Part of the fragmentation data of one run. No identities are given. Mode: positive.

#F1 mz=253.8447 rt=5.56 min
(103.052, 70)
(117.067, 68)
(141.071, 245)
(189.040, 179)
(229.000, 249)
(229.999, 123)
(236.197, 73)
(237.204, 169)
(251.843, 76)
(252.026, 999)

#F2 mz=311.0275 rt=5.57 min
(96.053, 108)
(122.067, 324)
(139.093, 95)
(143.940, 128)
(145.937, 126)
(148.082, 150)
(171.933, 999)
(173.931, 980)
(231.128, 93)
(303.158, 125)

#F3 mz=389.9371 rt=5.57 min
(80.047, 109)
(96.052, 23)
(110.068, 152)
(122.067, 999)
(123.070, 64)
(124.083, 34)
(139.093, 88)
(251.839, 30)
(387.928, 32)

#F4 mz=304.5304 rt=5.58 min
(83.047, 999)
(146.067, 202)
(170.065, 130)
(175.092, 112)
(187.092, 230)
(199.091, 343)
(229.112, 485)
(241.112, 212)
(258.138, 162)
(275.164, 188)

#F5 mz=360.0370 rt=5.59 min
(109.073, 150)
(127.082, 169)
(142.081, 80)
(171.933, 61)
(173.931, 78)
(187.101, 999)
(188.105, 99)
(251.839, 74)
(253.837, 62)
(358.029, 525)

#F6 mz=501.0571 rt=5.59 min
(122.067, 66)
(123.088, 66)
(137.077, 61)
(249.842, 57)
(251.839, 104)
(253.837, 55)
(316.994, 58)
(410.930, 81)
(499.044, 999)

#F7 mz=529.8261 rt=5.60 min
(70.062, 999)
(86.093, 908)
(112.082, 328)
(115.082, 349)
(122.066, 259)
(183.142, 349)
(201.116, 350)
(211.136, 274)
(229.109, 257)
(254.152, 360)

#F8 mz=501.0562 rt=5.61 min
(122.066, 85)
(137.077, 66)
(171.932, 83)
(173.930, 59)
(410.929, 60)
(455.983, 76)
(499.042, 999)

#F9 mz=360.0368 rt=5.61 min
(109.072, 154)
(122.067, 70)
(127.082, 177)
(142.081, 86)
(171.933, 83)
(173.930, 98)
(187.100, 999)
(188.103, 76)
(253.836, 65)
(358.027, 552)

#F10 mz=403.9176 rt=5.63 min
(68.047, 207)
(94.025, 85)
(136.045, 999)
(138.061, 923)
(153.071, 887)
(153.107, 123)
(155.087, 447)
(179.049, 168)
(249.840, 85)
(251.838, 168)

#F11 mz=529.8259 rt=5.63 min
(70.063, 999)
(86.093, 867)
(112.083, 319)
(115.082, 339)
(122.066, 301)
(183.142, 350)
(201.116, 282)
(211.136, 269)
(237.126, 212)
(254.152, 402)

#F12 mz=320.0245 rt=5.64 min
(96.052, 85)
(143.938, 102)
(145.936, 105)
(148.081, 77)
(160.079, 85)
(171.932, 847)
(173.930, 999)
(177.070, 73)
(251.838, 86)
(253.836, 182)

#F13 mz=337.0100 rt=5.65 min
(94.025, 999)
(171.932, 427)
(173.931, 646)
(187.091, 103)
(217.111, 130)
(229.111, 652)
(249.840, 322)
(251.838, 607)
(253.836, 306)
(278.093, 109)

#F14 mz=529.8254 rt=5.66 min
(70.063, 999)
(86.093, 769)
(112.083, 257)
(115.082, 280)
(122.066, 240)
(183.143, 302)
(201.116, 223)
(211.137, 244)
(253.158, 199)
(254.153, 353)

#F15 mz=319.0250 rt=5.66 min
(143.938, 98)
(145.937, 108)
(150.071, 124)
(160.080, 95)
(171.932, 913)
(173.930, 999)
(177.070, 155)
(251.838, 321)
(253.836, 162)
(316.998, 93)

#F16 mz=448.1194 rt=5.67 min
(96.052, 97)
(110.056, 168)
(122.066, 266)
(124.046, 98)
(125.053, 85)
(140.076, 999)
(150.060, 303)
(152.076, 572)
(417.935, 346)
(419.933, 181)

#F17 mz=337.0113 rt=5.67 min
(94.025, 999)
(171.932, 342)
(173.930, 505)
(187.091, 95)
(217.112, 106)
(229.111, 687)
(246.136, 115)
(249.841, 274)
(251.838, 513)
(253.836, 261)

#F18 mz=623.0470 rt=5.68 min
(110.067, 108)
(122.066, 999)
(139.092, 102)
(148.081, 540)
(160.081, 108)
(231.126, 157)
(243.126, 134)
(248.153, 171)
(620.033, 115)
(621.028, 986)

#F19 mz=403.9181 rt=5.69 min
(68.047, 187)
(110.067, 135)
(136.045, 999)
(136.082, 553)
(138.061, 685)
(153.071, 908)
(153.107, 647)
(155.086, 366)
(179.049, 149)
(251.838, 154)

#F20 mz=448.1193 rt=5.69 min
(96.052, 71)
(110.056, 151)
(122.067, 225)
(124.045, 72)
(140.076, 999)
(150.060, 227)
(152.076, 554)
(169.101, 67)
(417.935, 320)
(419.933, 190)

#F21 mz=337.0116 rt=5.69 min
(94.025, 999)
(171.932, 296)
(173.930, 404)
(187.091, 108)
(217.111, 139)
(229.111, 749)
(246.137, 123)
(249.840, 241)
(251.838, 501)
(253.836, 245)

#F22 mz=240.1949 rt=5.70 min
(95.082, 50)
(96.077, 91)
(136.106, 72)
(194.183, 74)
(222.177, 93)
(229.187, 67)
(231.181, 148)
(237.200, 86)
(238.205, 999)

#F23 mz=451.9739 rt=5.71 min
(96.052, 81)
(110.056, 200)
(122.067, 202)
(125.054, 97)
(140.076, 999)
(150.060, 94)
(152.076, 605)
(417.935, 104)
(419.933, 245)
(421.932, 114)

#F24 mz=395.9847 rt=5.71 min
(86.093, 404)
(122.066, 149)
(128.113, 280)
(145.139, 999)
(171.933, 188)
(173.930, 174)
(251.838, 160)
(310.019, 100)
(311.017, 197)
(393.973, 313)

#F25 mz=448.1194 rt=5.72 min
(96.052, 107)
(110.056, 150)
(122.066, 359)
(124.045, 83)
(140.076, 999)
(150.060, 290)
(152.076, 563)
(338.012, 80)
(417.935, 381)
(419.934, 205)

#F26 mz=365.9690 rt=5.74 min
(120.051, 206)
(137.076, 199)
(138.061, 292)
(222.023, 307)
(223.023, 329)
(249.841, 490)
(251.838, 999)
(253.837, 537)
(323.998, 418)
(325.995, 426)

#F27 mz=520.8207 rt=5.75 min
(70.063, 999)
(86.094, 495)
(171.932, 455)
(173.931, 433)
(251.838, 534)
(310.019, 444)
(311.017, 754)

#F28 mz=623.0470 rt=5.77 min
(110.068, 99)
(122.067, 959)
(139.093, 94)
(148.082, 492)
(160.081, 94)
(231.128, 153)
(243.128, 124)
(248.154, 158)
(620.036, 114)
(621.031, 999)

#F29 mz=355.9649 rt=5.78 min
(120.051, 288)
(137.077, 315)
(146.060, 353)
(162.072, 192)
(222.024, 638)
(223.024, 564)
(249.842, 482)
(251.839, 999)
(253.837, 480)
(268.865, 292)

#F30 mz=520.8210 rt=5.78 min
(70.063, 999)
(86.093, 621)
(112.083, 220)
(183.143, 420)
(237.128, 197)
(251.839, 269)
(254.153, 376)
(311.020, 215)
(325.998, 214)
(407.229, 194)

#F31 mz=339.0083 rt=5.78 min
(94.026, 999)
(171.933, 381)
(173.932, 327)
(202.054, 341)
(217.077, 269)
(229.112, 600)
(249.842, 265)
(250.974, 327)
(251.839, 468)
(253.837, 299)

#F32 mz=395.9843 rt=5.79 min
(86.094, 412)
(128.114, 290)
(145.140, 999)
(171.933, 63)
(173.931, 58)
(249.842, 68)
(251.840, 124)
(253.837, 66)
(311.019, 57)
(393.975, 354)

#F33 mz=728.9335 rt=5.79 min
(110.068, 617)
(138.061, 753)
(251.142, 558)
(325.996, 594)
(390.008, 773)
(392.005, 737)
(431.228, 999)
(615.344, 840)
(669.867, 721)
(671.866, 627)

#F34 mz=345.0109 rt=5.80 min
(94.027, 999)
(122.068, 82)
(163.069, 116)
(163.094, 61)
(173.933, 60)
(239.119, 90)
(245.109, 96)
(249.844, 107)
(251.842, 271)
(253.840, 121)

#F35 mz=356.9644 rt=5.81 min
(120.053, 320)
(146.061, 387)
(162.073, 243)
(222.027, 832)
(223.026, 711)
(249.844, 518)
(251.842, 999)
(253.840, 484)
(268.868, 370)
(270.866, 177)

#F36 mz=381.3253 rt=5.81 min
(153.073, 170)
(171.935, 160)
(173.932, 112)
(223.847, 104)
(249.844, 561)
(251.842, 999)
(253.840, 457)
(324.002, 168)
(326.000, 156)
(379.303, 576)

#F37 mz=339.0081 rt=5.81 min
(94.026, 944)
(171.935, 999)
(173.933, 773)
(202.056, 938)
(217.079, 619)
(229.114, 675)
(250.975, 665)
(251.842, 687)
(252.973, 696)
(260.084, 524)

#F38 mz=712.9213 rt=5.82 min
(120.053, 307)
(137.079, 578)
(162.073, 308)
(324.002, 360)
(326.000, 476)
(400.026, 274)
(417.052, 354)
(443.048, 769)
(445.046, 999)
(710.910, 832)

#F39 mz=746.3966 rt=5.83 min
(110.070, 85)
(183.146, 69)
(211.141, 93)
(264.142, 72)
(292.137, 113)
(361.194, 275)
(389.188, 359)
(390.191, 75)
(718.396, 90)
(746.390, 999)

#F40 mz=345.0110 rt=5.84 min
(94.027, 999)
(122.069, 73)
(163.070, 268)
(173.935, 76)
(229.117, 61)
(239.122, 170)
(245.111, 81)
(249.846, 116)
(251.844, 239)
(253.842, 121)

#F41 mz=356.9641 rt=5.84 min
(120.054, 262)
(146.063, 397)
(162.075, 262)
(222.029, 825)
(223.028, 826)
(249.847, 500)
(251.844, 999)
(253.842, 485)
(266.873, 190)
(268.871, 400)

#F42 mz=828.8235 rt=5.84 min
(146.069, 249)
(435.918, 221)
(447.918, 291)
(494.966, 276)
(506.966, 193)
(523.992, 190)
(559.968, 382)
(561.966, 216)
(826.818, 599)
(828.816, 999)

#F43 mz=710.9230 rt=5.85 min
(137.080, 540)
(162.075, 292)
(324.005, 450)
(326.003, 365)
(398.031, 279)
(415.057, 346)
(443.052, 880)
(445.051, 697)
(708.919, 312)
(710.917, 999)

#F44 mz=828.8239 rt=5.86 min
(146.070, 252)
(160.086, 177)
(435.920, 208)
(447.920, 269)
(494.968, 260)
(506.968, 192)
(559.971, 336)
(561.969, 198)
(826.823, 598)
(828.820, 999)

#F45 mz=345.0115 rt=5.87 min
(94.028, 788)
(163.071, 999)
(171.938, 108)
(173.936, 168)
(177.087, 210)
(229.118, 204)
(239.123, 739)
(249.848, 112)
(251.846, 236)
(315.175, 199)

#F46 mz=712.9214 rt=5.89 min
(120.054, 222)
(137.081, 467)
(324.007, 366)
(326.005, 449)
(415.060, 226)
(417.058, 295)
(443.055, 468)
(445.053, 557)
(710.921, 920)
(712.919, 999)

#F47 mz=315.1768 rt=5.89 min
(94.028, 172)
(145.096, 96)
(145.941, 91)
(158.085, 98)
(163.071, 999)
(171.938, 572)
(173.936, 716)
(174.939, 86)
(177.088, 120)
(239.124, 329)

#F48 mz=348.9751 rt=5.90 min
(94.028, 248)
(163.071, 999)
(171.938, 628)
(173.936, 568)
(177.087, 181)
(229.118, 278)
(239.124, 644)
(241.118, 197)
(249.848, 178)
(251.846, 329)

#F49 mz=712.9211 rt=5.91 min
(137.081, 540)
(324.007, 404)
(326.005, 478)
(400.032, 263)
(415.060, 262)
(417.058, 329)
(443.055, 483)
(445.053, 580)
(710.921, 915)
(712.919, 999)

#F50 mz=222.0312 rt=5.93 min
(96.080, 999)
(146.064, 820)

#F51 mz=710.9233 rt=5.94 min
(120.055, 242)
(137.081, 514)
(324.007, 482)
(326.005, 370)
(415.061, 316)
(417.059, 250)
(443.056, 570)
(445.053, 444)
(708.923, 300)
(710.922, 999)

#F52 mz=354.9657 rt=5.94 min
(120.055, 281)
(146.064, 378)
(162.076, 223)
(222.031, 894)
(223.030, 761)
(249.848, 524)
(251.846, 999)
(253.844, 374)
(266.875, 203)
(268.873, 373)

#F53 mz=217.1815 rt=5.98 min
(91.054, 42)
(93.069, 41)
(146.095, 55)
(217.181, 999)

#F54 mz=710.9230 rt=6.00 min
(137.081, 345)
(324.008, 308)
(326.006, 249)
(415.061, 193)
(431.056, 331)
(433.055, 253)
(443.056, 375)
(445.054, 295)
(708.924, 310)
(710.923, 999)

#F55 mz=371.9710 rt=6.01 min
(171.938, 92)
(221.854, 74)
(223.852, 95)
(237.037, 88)
(238.035, 74)
(249.849, 816)
(251.846, 999)
(253.845, 262)
(356.013, 76)
(371.970, 78)

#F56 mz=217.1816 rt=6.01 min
(91.054, 65)
(105.070, 52)
(129.068, 41)
(146.095, 58)
(217.181, 999)

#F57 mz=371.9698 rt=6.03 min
(171.938, 63)
(221.854, 97)
(223.852, 101)
(231.036, 56)
(238.036, 62)
(249.849, 936)
(251.847, 999)
(253.845, 212)
(277.095, 68)
(356.013, 102)

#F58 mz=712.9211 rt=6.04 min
(137.081, 299)
(324.008, 221)
(326.007, 286)
(417.060, 171)
(431.057, 352)
(433.055, 450)
(443.057, 253)
(445.055, 324)
(710.923, 926)
(712.921, 999)

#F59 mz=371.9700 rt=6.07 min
(171.939, 67)
(185.081, 65)
(221.854, 105)
(223.852, 99)
(249.849, 979)
(251.847, 999)
(253.845, 152)
(277.095, 83)
(356.013, 129)
(358.012, 50)

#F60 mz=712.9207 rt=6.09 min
(137.082, 221)
(150.077, 121)
(324.009, 174)
(326.007, 232)
(431.057, 441)
(433.055, 579)
(443.058, 209)
(445.055, 272)
(710.924, 939)
(712.923, 999)

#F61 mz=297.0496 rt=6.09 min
(86.097, 57)
(196.025, 17)
(207.081, 12)
(211.030, 98)
(266.970, 12)
(274.984, 13)
(297.050, 999)

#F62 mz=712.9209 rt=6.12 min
(120.055, 121)
(137.081, 223)
(324.008, 178)
(326.006, 219)
(431.057, 477)
(433.055, 604)
(443.057, 215)
(445.055, 270)
(710.924, 939)
(712.922, 999)

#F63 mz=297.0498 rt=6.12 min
(86.096, 50)
(125.049, 12)
(190.022, 14)
(196.024, 22)
(204.020, 12)
(207.079, 10)
(211.029, 160)
(237.089, 16)
(274.983, 30)
(297.050, 999)

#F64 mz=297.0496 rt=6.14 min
(86.096, 51)
(196.024, 8)
(207.081, 6)
(211.030, 56)
(237.090, 5)
(274.983, 10)
(297.050, 999)

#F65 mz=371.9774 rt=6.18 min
(171.939, 91)
(173.937, 63)
(185.081, 63)
(221.854, 109)
(223.852, 102)
(249.849, 999)
(251.847, 980)
(253.845, 138)
(277.095, 96)
(356.013, 131)

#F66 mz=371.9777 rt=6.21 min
(130.065, 70)
(171.939, 112)
(173.936, 72)
(221.854, 101)
(223.852, 94)
(249.849, 999)
(251.847, 982)
(253.845, 137)
(277.095, 91)
(356.014, 118)

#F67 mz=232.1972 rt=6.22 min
(96.080, 82)
(194.190, 47)
(195.180, 43)
(196.169, 37)
(208.205, 66)
(209.195, 164)
(210.185, 79)
(223.192, 449)
(224.198, 37)
(232.198, 999)

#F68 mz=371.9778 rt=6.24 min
(130.064, 243)
(171.938, 135)
(173.937, 104)
(221.855, 114)
(223.852, 100)
(249.849, 999)
(251.847, 946)
(253.845, 126)
(277.095, 71)
(356.014, 131)

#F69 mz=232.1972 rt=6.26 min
(96.080, 63)
(194.190, 41)
(195.179, 36)
(196.169, 28)
(208.205, 49)
(209.195, 144)
(210.185, 57)
(223.192, 446)
(224.197, 29)
(232.197, 999)

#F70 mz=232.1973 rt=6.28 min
(96.080, 75)
(194.189, 45)
(195.179, 40)
(208.205, 56)
(209.195, 150)
(210.185, 57)
(223.192, 452)
(224.198, 35)
(230.200, 54)
(232.197, 999)

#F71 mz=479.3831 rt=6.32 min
(121.063, 61)
(137.081, 59)
(251.847, 71)
(443.363, 340)
(444.367, 110)
(461.374, 185)
(462.378, 58)
(476.430, 50)
(477.404, 264)
(479.384, 999)

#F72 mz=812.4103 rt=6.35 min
(110.071, 332)
(269.106, 230)
(377.229, 142)
(405.224, 243)
(414.159, 77)
(432.170, 131)
(460.267, 96)
(536.265, 205)
(699.327, 112)
(812.412, 999)

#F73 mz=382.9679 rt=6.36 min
(134.079, 91)
(171.938, 237)
(173.937, 207)
(185.081, 72)
(223.853, 104)
(249.849, 658)
(251.847, 999)
(253.845, 490)
(356.014, 81)
(358.011, 73)

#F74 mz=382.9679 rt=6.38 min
(171.939, 269)
(173.937, 260)
(223.852, 88)
(229.119, 68)
(249.849, 625)
(251.847, 999)
(252.850, 58)
(253.845, 470)
(356.014, 63)
(358.012, 74)

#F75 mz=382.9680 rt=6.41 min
(146.071, 74)
(171.939, 514)
(173.936, 431)
(175.097, 66)
(223.852, 96)
(245.114, 101)
(249.849, 590)
(251.847, 999)
(253.845, 470)
(356.015, 64)

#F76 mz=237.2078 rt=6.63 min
(96.081, 31)
(194.190, 25)
(226.205, 28)
(227.213, 118)
(230.200, 25)
(235.210, 70)
(237.208, 999)

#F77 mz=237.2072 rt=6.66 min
(96.081, 44)
(226.206, 36)
(227.213, 127)
(230.204, 39)
(235.210, 65)
(237.208, 999)

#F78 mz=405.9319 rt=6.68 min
(121.063, 157)
(122.070, 83)
(137.081, 157)
(138.066, 136)
(173.937, 110)
(223.852, 72)
(249.849, 449)
(251.847, 999)
(253.845, 485)
(268.874, 90)

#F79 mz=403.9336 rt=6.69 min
(121.063, 221)
(137.081, 220)
(138.065, 125)
(163.097, 84)
(171.938, 108)
(173.936, 155)
(249.849, 508)
(251.847, 999)
(253.845, 365)
(268.874, 128)

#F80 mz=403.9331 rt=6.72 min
(121.063, 264)
(137.081, 271)
(138.065, 126)
(171.938, 155)
(173.936, 141)
(223.852, 84)
(249.849, 469)
(251.847, 999)
(253.845, 369)
(268.874, 113)

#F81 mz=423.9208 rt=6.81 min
(122.071, 40)
(134.071, 42)
(223.852, 74)
(229.119, 74)
(245.114, 141)
(249.849, 493)
(251.847, 999)
(252.850, 54)
(253.845, 498)
(262.140, 73)

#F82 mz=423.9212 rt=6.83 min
(134.071, 50)
(163.097, 49)
(223.852, 71)
(229.119, 84)
(245.114, 116)
(249.849, 486)
(251.847, 999)
(252.850, 59)
(253.845, 500)
(262.141, 77)

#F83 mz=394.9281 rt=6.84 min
(129.060, 132)
(189.113, 127)
(215.092, 277)
(249.849, 581)
(251.847, 999)
(253.845, 344)
(257.114, 235)
(262.993, 90)
(268.873, 154)
(274.140, 154)

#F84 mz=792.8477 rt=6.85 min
(122.071, 138)
(203.092, 226)
(215.092, 999)
(232.119, 150)
(245.114, 175)
(257.114, 527)
(274.140, 283)
(524.981, 164)
(790.850, 202)
(792.848, 282)

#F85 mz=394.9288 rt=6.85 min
(129.060, 120)
(189.113, 135)
(203.092, 99)
(215.092, 287)
(249.849, 576)
(251.847, 999)
(253.845, 357)
(257.114, 253)
(268.873, 152)
(274.140, 146)

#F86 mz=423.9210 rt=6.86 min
(173.937, 42)
(175.097, 41)
(223.852, 77)
(229.119, 106)
(245.114, 134)
(249.849, 460)
(251.847, 999)
(252.850, 52)
(253.845, 470)
(262.141, 77)

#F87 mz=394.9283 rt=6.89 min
(129.060, 125)
(189.113, 143)
(215.092, 282)
(223.852, 100)
(249.849, 589)
(251.847, 999)
(253.845, 385)
(257.114, 248)
(268.873, 154)
(274.140, 161)

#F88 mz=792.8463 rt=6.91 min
(122.071, 145)
(203.093, 254)
(215.093, 999)
(232.119, 143)
(245.115, 166)
(257.115, 625)
(274.141, 308)
(524.984, 207)
(790.851, 234)
(792.851, 383)

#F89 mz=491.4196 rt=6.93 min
(171.940, 81)
(173.937, 67)
(208.207, 55)
(220.207, 56)
(251.847, 103)
(253.846, 61)
(455.402, 74)
(473.412, 393)
(474.415, 114)
(491.422, 999)

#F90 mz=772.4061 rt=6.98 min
(215.093, 169)
(257.115, 240)
(274.140, 178)
(311.171, 219)
(344.197, 174)
(396.191, 999)
(396.693, 363)
(753.429, 831)
(754.432, 360)
(772.411, 335)

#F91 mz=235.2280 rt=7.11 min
(233.213, 80)
(235.229, 999)

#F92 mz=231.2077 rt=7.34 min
(81.069, 32)
(95.085, 39)
(229.226, 73)
(231.208, 999)

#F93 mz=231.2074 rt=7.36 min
(95.086, 55)
(213.197, 49)
(229.227, 114)
(231.208, 999)

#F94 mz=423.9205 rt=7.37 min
(186.066, 177)
(203.092, 123)
(215.092, 148)
(234.043, 122)
(245.114, 184)
(249.849, 520)
(251.847, 999)
(253.845, 473)
(262.994, 215)
(268.874, 177)

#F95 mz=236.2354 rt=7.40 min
(81.070, 68)
(95.085, 61)
(222.221, 60)
(234.221, 531)
(236.237, 999)

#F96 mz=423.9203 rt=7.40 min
(186.066, 151)
(203.092, 125)
(215.093, 146)
(234.042, 141)
(245.114, 198)
(249.849, 515)
(251.847, 999)
(253.845, 472)
(262.994, 202)
(268.874, 175)

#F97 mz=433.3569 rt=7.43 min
(171.939, 53)
(173.936, 58)
(230.190, 53)
(251.847, 60)
(253.845, 36)
(425.720, 28)
(431.342, 36)
(433.357, 999)

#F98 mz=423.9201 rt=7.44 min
(186.066, 187)
(203.092, 113)
(215.093, 140)
(234.042, 147)
(245.114, 197)
(249.849, 524)
(251.847, 999)
(253.845, 515)
(262.994, 222)
(268.873, 174)

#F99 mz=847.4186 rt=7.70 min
(433.180, 381)
(433.709, 409)
(471.260, 234)
(827.409, 233)
(828.465, 999)
(829.469, 550)

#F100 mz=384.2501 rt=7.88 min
(95.085, 53)
(249.849, 71)
(251.847, 54)
(254.247, 110)
(272.258, 999)
(273.261, 199)
(384.250, 642)

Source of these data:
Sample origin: Stylissa (sponge)
Extract: dichloromethane-methanol (1:1)
Setting: Guam
Method: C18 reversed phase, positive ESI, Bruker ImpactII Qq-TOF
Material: frozen sponge tissue
Study: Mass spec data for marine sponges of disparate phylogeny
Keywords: Marine sponge, Natural products
Repository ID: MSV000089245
